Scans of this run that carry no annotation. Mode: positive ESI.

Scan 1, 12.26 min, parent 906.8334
498.902	2
430.913	20
362.927	24
294.940	5
226.952	100
158.964	39
90.977	24

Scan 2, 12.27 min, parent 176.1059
176.106	44
153.090	4
135.079	100
134.071	43
109.040	3
108.069	4
95.061	3
94.053	14
93.045	4
82.053	6

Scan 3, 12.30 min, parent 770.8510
430.913	11
362.927	26
294.939	5
226.952	100
158.964	48
90.977	35

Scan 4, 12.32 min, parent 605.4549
605.455	100
552.954	1
476.582	2
433.336	2
410.314	2
410.173	2
226.951	5
197.078	2
195.099	16
193.084	17
158.964	4
133.841	2
114.111	1
90.977	4

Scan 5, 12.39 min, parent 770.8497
430.914	10
362.926	22
294.940	6
226.952	100
158.964	46
90.977	33

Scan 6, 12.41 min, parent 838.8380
498.900	3
430.914	18
362.927	27
294.939	6
226.952	100
158.964	49
90.977	34

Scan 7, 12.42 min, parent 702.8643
430.914	5
362.927	18
294.939	6
226.952	100
158.964	50
90.977	38

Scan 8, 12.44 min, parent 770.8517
430.914	10
362.927	22
294.939	6
226.952	100
158.964	51
90.977	38

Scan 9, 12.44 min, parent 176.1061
176.106	39
153.090	3
135.079	100
134.072	50
109.040	2
108.069	5
95.061	4
94.053	17
93.045	5
82.053	6

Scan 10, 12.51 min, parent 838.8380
430.914	18
362.927	26
294.939	7
226.952	100
158.964	46
90.977	29

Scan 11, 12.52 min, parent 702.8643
430.914	5
362.927	18
294.939	6
226.952	100
158.964	53
90.977	41

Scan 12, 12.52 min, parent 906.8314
498.899	3
430.914	17
362.927	21
294.940	6
226.952	100
158.964	45
90.977	28

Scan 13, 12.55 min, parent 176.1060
176.106	40
153.090	4
135.079	100
134.072	45
109.040	3
108.069	4
95.061	3
94.053	15
93.045	4
82.053	5

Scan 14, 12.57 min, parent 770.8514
430.914	11
362.927	21
294.939	5
226.952	100
158.964	55
90.977	36

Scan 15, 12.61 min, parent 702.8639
430.915	5
362.927	19
294.940	5
226.952	100
158.964	50
90.977	40

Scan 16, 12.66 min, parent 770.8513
430.914	10
362.927	21
294.939	5
226.952	100
158.964	46
90.977	37

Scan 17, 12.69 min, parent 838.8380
430.914	19
362.927	25
294.939	5
226.952	100
158.964	46
90.977	30

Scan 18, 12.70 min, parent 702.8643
430.914	5
362.927	19
294.939	6
226.952	100
158.964	53
90.977	40

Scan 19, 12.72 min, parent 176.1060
176.106	40
153.090	4
135.079	100
134.072	44
109.040	2
108.069	4
95.061	3
94.053	15
93.045	4
82.053	6

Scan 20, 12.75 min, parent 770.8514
430.914	9
362.927	21
294.939	5
226.952	100
158.964	50
90.977	38

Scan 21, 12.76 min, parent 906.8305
498.898	2
430.915	20
362.927	23
294.939	5
226.952	100
158.964	42
90.977	27

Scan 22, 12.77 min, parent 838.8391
498.901	3
430.914	22
362.927	27
294.939	5
226.952	100
158.964	47
90.977	32

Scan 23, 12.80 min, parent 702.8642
430.914	5
362.927	19
294.939	4
226.952	100
158.964	53
90.977	41

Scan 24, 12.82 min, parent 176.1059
176.106	39
153.090	4
135.079	100
134.072	44
109.040	3
108.069	4
95.061	3
94.053	14
93.045	4
82.053	5

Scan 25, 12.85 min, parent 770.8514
430.914	10
362.927	24
294.939	6
226.952	100
158.964	49
90.977	32

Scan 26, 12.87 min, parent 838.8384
498.899	3
430.914	19
362.927	25
294.939	5
226.952	100
158.964	44
90.977	27

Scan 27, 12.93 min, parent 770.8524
430.915	10
362.927	21
294.940	5
226.952	100
158.964	47
90.977	32

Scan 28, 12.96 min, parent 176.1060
176.106	41
153.090	3
136.075	3
135.079	100
134.072	44
109.040	3
108.069	4
95.061	3
94.053	14
93.045	4
82.053	6

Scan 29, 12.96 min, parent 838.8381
430.915	19
362.927	24
294.939	5
226.952	100
158.964	41
90.977	30

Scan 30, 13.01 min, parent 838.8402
498.899	3
430.914	18
362.926	25
294.939	7
226.952	100
158.964	46
90.977	28

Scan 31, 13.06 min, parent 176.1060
176.106	39
153.090	3
136.075	3
135.079	100
134.072	46
109.040	3
108.069	4
95.061	3
94.053	15
93.045	5
82.053	5

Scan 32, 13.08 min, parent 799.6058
799.605	100
660.256	3
641.510	8
517.353	12
501.360	5
319.225	8
299.849	3
109.103	3
97.102	3
95.086	13
81.071	4

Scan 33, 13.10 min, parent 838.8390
498.898	3
430.915	15
362.926	25
294.940	5
226.952	100
158.964	44
90.977	26

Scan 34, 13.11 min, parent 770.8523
430.914	9
362.927	22
294.939	5
226.952	100
158.964	49
90.977	36

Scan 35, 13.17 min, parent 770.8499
430.914	9
362.927	21
294.938	5
226.952	100
158.964	50
90.977	36

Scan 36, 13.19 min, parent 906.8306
498.899	4
430.914	21
362.927	25
294.939	5
226.952	100
158.964	48
90.977	30

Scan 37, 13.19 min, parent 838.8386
498.901	2
430.914	19
362.927	22
294.939	5
226.952	100
158.964	48
90.977	28

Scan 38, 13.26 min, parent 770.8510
430.914	9
362.927	22
294.939	4
226.952	100
158.964	47
90.977	36

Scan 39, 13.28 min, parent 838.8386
498.900	2
430.915	17
362.926	25
294.939	5
226.952	100
158.964	44
90.977	28

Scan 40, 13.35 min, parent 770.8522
430.915	10
362.927	22
294.939	5
226.952	100
158.964	53
90.977	38

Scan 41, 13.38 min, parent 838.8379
498.903	3
430.914	19
362.927	25
294.939	6
226.952	100
158.964	43
90.977	31

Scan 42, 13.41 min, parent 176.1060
176.106	38
153.090	3
136.075	3
135.079	100
134.072	45
130.087	3
109.040	3
108.069	4
95.061	3
94.053	15
93.045	5
82.053	6

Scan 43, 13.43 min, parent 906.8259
498.900	3
430.914	18
362.927	22
294.940	4
226.952	100
158.964	41
90.977	28

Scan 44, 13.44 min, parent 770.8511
430.914	10
362.927	21
294.939	5
226.952	100
158.964	47
90.977	36

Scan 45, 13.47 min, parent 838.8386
498.901	2
430.914	19
362.927	25
294.939	5
226.952	100
158.964	46
90.977	28

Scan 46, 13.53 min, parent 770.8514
430.914	11
362.927	22
294.939	5
226.952	100
158.964	50
90.977	35

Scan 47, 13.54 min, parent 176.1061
176.106	40
153.090	4
136.075	3
135.079	100
134.072	46
109.040	3
108.069	5
95.061	4
94.053	14
93.045	4
82.053	6

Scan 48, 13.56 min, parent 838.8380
498.901	2
430.915	17
362.927	23
294.940	6
226.952	100
158.964	41
90.977	29

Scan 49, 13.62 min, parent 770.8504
430.914	11
362.926	23
294.939	5
226.952	100
158.964	53
90.977	38

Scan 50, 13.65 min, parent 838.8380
498.900	3
430.915	19
362.927	27
294.939	7
226.952	100
158.964	47
90.977	28

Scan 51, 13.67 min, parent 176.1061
176.106	43
153.090	4
136.075	2
135.079	100
134.072	43
109.040	3
108.069	4
95.061	3
94.053	13
93.045	4
82.053	6

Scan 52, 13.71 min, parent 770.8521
430.914	12
362.927	24
294.938	6
226.952	100
158.964	52
90.977	38

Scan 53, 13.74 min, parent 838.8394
430.914	21
362.927	22
294.938	5
226.952	100
158.964	45
90.977	28

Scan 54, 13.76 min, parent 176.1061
176.106	36
161.083	2
153.090	4
149.082	3
136.075	4
135.079	100
134.072	47
130.087	3
109.040	3
108.069	5
95.061	4
94.053	16
93.045	5
82.053	7

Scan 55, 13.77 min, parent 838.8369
498.900	2
430.914	20
362.927	26
294.939	7
226.952	100
158.964	46
90.977	27

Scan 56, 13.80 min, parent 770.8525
430.914	9
362.927	22
294.939	5
226.952	100
158.964	54
90.977	37

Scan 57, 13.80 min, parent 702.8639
430.914	5
362.926	19
294.939	5
226.952	100
158.964	54
90.977	40

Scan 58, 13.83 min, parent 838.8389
619.997	3
498.897	5
430.916	18
429.925	3
362.927	34
329.245	3
294.940	6
226.952	100
215.841	3
158.964	29
90.977	29

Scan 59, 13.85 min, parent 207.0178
184.002	13
165.991	8
165.114	2
156.991	6
133.975	26
116.972	6
115.965	100

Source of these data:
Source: Mus musculus
Instrument: Q Exactive
This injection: method: C18 reverse phase, positive ESI, Q Exactive; extract: methanol-water (4:1); material: feces; health: healthy
Project: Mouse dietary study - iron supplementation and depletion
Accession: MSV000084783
